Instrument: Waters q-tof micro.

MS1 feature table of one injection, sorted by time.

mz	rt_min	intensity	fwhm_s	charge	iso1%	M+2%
808.664	5.49	4.8e3	4	1	62	19
760.606	5.49	9.3e3	2	-	-	-
531.470	5.49	1.9e3	1	1	40	-
847.636	5.49	1.8e3	1	-	-	-
864.645	5.49	1.7e3	2	-	-	-
759.506	5.49	1.5e3	1	-	-	-
790.640	5.50	5.4e3	2	-	-	-
791.545	5.50	4.6e3	5	-	-	-
626.589	5.50	4.3e3	6	-	-	-
763.603	5.50	3.8e3	5	-	-	-
831.645	5.50	2.7e3	2	-	-	-
807.602	5.50	2.6e3	2	-	-	-
792.566	5.50	2.1e3	1	-	-	-
786.609	5.50	4.1e3	3	-	-	-
786.648	5.50	3.9e3	3	-	-	-
756.637	5.50	3.5e3	2	-	-	-
341.307	5.50	2.6e3	2	-	-	-
624.554	5.50	1.5e3	2	-	-	-
827.596	5.50	1.5e3	2	-	-	-
563.505	5.50	1.5e3	2	-	-	-
847.625	5.50	1.4e3	2	-	-	-
778.619	5.51	6.2e3	7	1	45	-
836.616	5.51	4.2e3	3	-	-	-
800.605	5.51	2.8e3	2	-	-	-
734.569	5.51	2.1e3	2	-	-	-
325.272	5.51	1.5e3	3	-	-	-
852.663	5.51	1.5e3	4	-	-	-
686.572	5.51	7.8e3	2	1	43	-
791.560	5.51	4.7e3	9	-	-	-
627.585	5.51	2.1e3	4	-	-	-
603.499	5.51	2.0e3	1	-	-	-
764.630	5.51	1.9e3	2	1	40	-
600.573	5.51	1.4e3	1	-	-	-
775.596	5.51	1.3e3	1	-	-	-
691.527	5.52	4.4e3	2	-	-	-
785.653	5.52	2.9e3	3	-	-	-
795.571	5.52	2.5e3	4	-	-	-
692.521	5.52	1.8e3	1	-	-	-
707.499	5.52	3.4e3	2	-	-	-
790.649	5.52	2.4e3	2	-	-	-
629.514	5.52	2.0e3	2	-	-	-
838.558	5.52	1.8e3	2	-	-	-
797.586	5.52	1.5e3	2	-	-	-
820.614	5.52	8.9e3	2	-	-	-
800.638	5.52	8.0e3	3	-	-	-
784.575	5.52	3.8e3	3	-	-	-
708.528	5.52	2.0e3	2	-	-	-
361.277	5.52	1.9e3	3	-	-	-
864.636	5.52	1.6e3	2	-	-	-
816.565	5.52	1.5e3	4	-	-	-
844.620	5.53	3.6e3	2	-	-	-
837.629	5.53	2.0e3	4	-	-	-
838.635	5.53	1.8e3	2	-	-	-
841.580	5.53	1.7e3	2	1	81	46
662.573	5.54	1.0e4	3	1	43	17
812.653	5.54	9.8e3	3	1	73	-
810.599	5.54	8.0e3	6	1	56	-
389.305	5.54	1.8e3	2	-	-	-
824.548	5.54	1.8e3	2	-	-	-
640.571	5.54	1.7e3	3	-	-	-
551.881	5.54	1.6e3	3	-	-	-
665.468	5.54	1.6e3	2	-	-	-
512.313	5.54	1.3e3	2	-	-	-
667.528	5.54	8.9e3	3	1	44	-
693.544	5.54	5.3e3	4	-	-	-
645.547	5.54	3.2e3	3	-	-	-
834.634	5.54	2.1e3	3	-	-	-
770.565	5.54	2.0e3	2	-	-	-
639.566	5.54	1.4e3	3	-	-	-
794.602	5.55	8.5e3	4	-	-	-
683.501	5.55	6.1e3	5	1	45	21
688.589	5.55	6.0e3	4	1	50	-
639.571	5.55	2.2e3	2	-	-	-
574.555	5.55	1.5e3	2	-	-	-
888.644	5.55	5.5e3	5	1	67	-
851.672	5.55	4.4e3	1	-	-	-
587.549	5.55	2.3e3	2	-	-	-
785.582	5.55	1.5e3	7	-	-	-
892.679	5.56	8.5e3	9	-	-	-
791.552	5.56	2.8e3	1	-	-	-
876.681	5.56	2.7e3	4	-	-	-
694.547	5.56	2.6e3	3	-	-	-
671.561	5.56	1.8e3	3	1	49	-
614.544	5.56	1.6e3	1	-	-	-
768.547	5.56	5.7e3	2	-	-	-
795.603	5.56	4.3e3	5	-	-	-
644.594	5.56	2.0e3	4	-	-	-
686.593	5.56	1.7e3	2	-	-	-
844.606	5.56	1.5e3	1	-	-	-
838.658	5.56	1.5e3	1	-	-	-
836.547	5.56	1.4e3	2	1	35	-
627.594	5.56	1.4e3	1	-	-	-
878.605	5.56	5.4e3	3	1	59	23
709.516	5.56	5.0e3	4	1	42	-
786.605	5.56	4.7e3	2	1	41	-
623.617	5.56	2.3e3	2	1	47	-
894.681	5.56	1.7e3	6	-	-	-
646.600	5.56	1.7e3	3	-	-	-
610.622	5.56	1.4e3	2	-	-	-
794.568	5.57	7.2e3	4	-	-	-
930.619	5.57	3.4e3	2	1	57	-
892.603	5.57	2.3e3	3	1	80	20
836.611	5.57	2.2e3	1	-	-	-
914.662	5.57	1.9e3	4	1	55	-
898.703	5.57	1.6e3	2	-	-	-
768.576	5.57	9.7e3	2	-	-	-
799.603	5.57	6.1e3	2	-	-	-
866.588	5.57	1.9e3	3	-	-	-
835.661	5.57	1.7e3	2	-	-	-
792.563	5.57	1.4e3	4	-	-	-
657.486	5.57	2.2e3	3	-	-	-
636.562	5.57	2.0e3	2	1	44	-
931.614	5.57	1.8e3	3	-	-	-
836.564	5.57	1.5e3	1	-	-	-
916.680	5.58	1.1e4	3	1	71	-
590.549	5.58	8.0e3	2	1	38	13
682.554	5.58	2.2e3	4	1	64	35
938.662	5.58	1.9e3	3	1	72	-
735.564	5.58	1.6e3	3	-	-	-
848.633	5.58	1.6e3	1	-	-	-
795.591	5.58	4.9e3	2	-	-	-
666.579	5.58	4.2e3	6	1	46	-
606.521	5.58	3.4e3	2	1	50	-
814.575	5.58	2.5e3	1	-	-	-
710.520	5.58	1.6e3	2	-	-	-
854.664	5.58	6.5e3	6	1	51	27
641.511	5.58	2.5e3	3	1	53	-
942.694	5.58	1.6e3	4	1	75	-
626.621	5.58	1.5e3	2	-	-	-
918.692	5.59	4.0e3	2	1	34	-
708.510	5.59	3.0e3	7	-	-	-
860.679	5.59	1.5e3	2	-	-	-
758.222	5.59	2.5e3	2	1	53	53
848.642	5.59	2.2e3	3	-	-	-
872.649	5.60	4.4e3	3	1	56	-
814.663	5.60	2.4e3	2	1	43	-
919.702	5.60	1.5e3	6	-	-	-
655.549	5.60	1.4e3	2	-	-	-
768.584	5.60	7.2e3	2	-	-	-
893.683	5.60	5.0e3	9	-	-	-
551.377	5.60	2.5e3	8	-	-	-
810.605	5.61	1.7e3	2	-	-	-
668.607	5.61	1.5e3	2	-	-	-
813.684	5.61	3.7e3	4	-	-	-
668.591	5.61	1.5e3	3	-	-	-
628.595	5.61	1.5e3	1	-	-	-
846.635	5.61	8.4e3	2	1	51	-
862.612	5.61	3.6e3	2	1	67	-
832.690	5.61	2.7e3	2	-	-	-
847.674	5.61	1.3e3	2	-	-	-
864.611	5.62	5.8e3	5	1	57	-
628.375	5.62	3.0e3	2	1	45	-
721.509	5.62	2.1e3	2	-	-	-
794.572	5.62	1.8e3	1	-	-	-
794.623	5.62	1.4e3	1	-	-	-
629.553	5.62	4.6e3	2	1	53	-
812.661	5.62	4.4e3	3	-	-	-
651.532	5.62	3.4e3	3	1	60	21
655.581	5.62	1.5e3	3	-	-	-
832.704	5.62	1.9e3	2	-	-	-
894.695	5.62	1.5e3	3	-	-	-
778.656	5.62	1.4e3	2	-	-	-
916.696	5.62	1.4e3	1	-	-	-
890.660	5.63	2.3e3	3	1	65	-
551.879	5.63	1.5e3	3	-	-	-
840.583	5.63	2.7e3	3	-	-	-
804.585	5.63	2.4e3	3	-	-	-
906.579	5.63	1.5e3	2	-	-	-
806.677	5.63	4.2e3	2	-	-	-
614.589	5.63	2.1e3	2	1	46	-
184.074	5.64	3.4e3	3	-	-	-
794.587	5.64	2.1e3	2	-	-	-
654.579	5.64	2.0e3	8	-	-	-
836.623	5.64	2.0e3	5	-	-	-
854.567	5.64	1.3e3	2	-	-	-
794.644	5.64	3.1e3	2	1	54	-
789.603	5.64	3.3e3	2	-	-	-
807.681	5.64	2.1e3	3	-	-	-
551.375	5.64	2.0e3	3	-	-	-
814.604	5.65	3.3e3	2	-	-	-
603.535	5.65	2.2e3	3	-	-	-
867.667	5.66	4.8e3	5	1	30	-
562.556	5.66	3.0e3	2	1	45	-
832.686	5.66	2.8e3	4	1	60	-
808.588	5.66	1.8e3	2	-	-	-
813.598	5.66	4.8e3	3	-	-	-
788.606	5.66	4.5e3	2	-	-	-
602.550	5.66	2.7e3	2	-	-	-
888.644	5.66	1.6e3	3	-	-	-
722.521	5.66	1.5e3	2	-	-	-
580.565	5.66	1.5e3	2	1	27	-
646.607	5.66	1.5e3	2	-	-	-
784.581	5.67	1.4e3	1	-	-	-
825.607	5.67	2.2e3	2	-	-	-
814.617	5.67	2.2e3	2	-	-	-
789.624	5.67	1.7e3	7	-	-	-
839.601	5.67	2.1e3	2	-	-	-
758.601	5.67	1.5e3	2	-	-	-
803.569	5.67	1.4e3	2	-	-	-
787.606	5.68	5.1e3	2	-	-	-
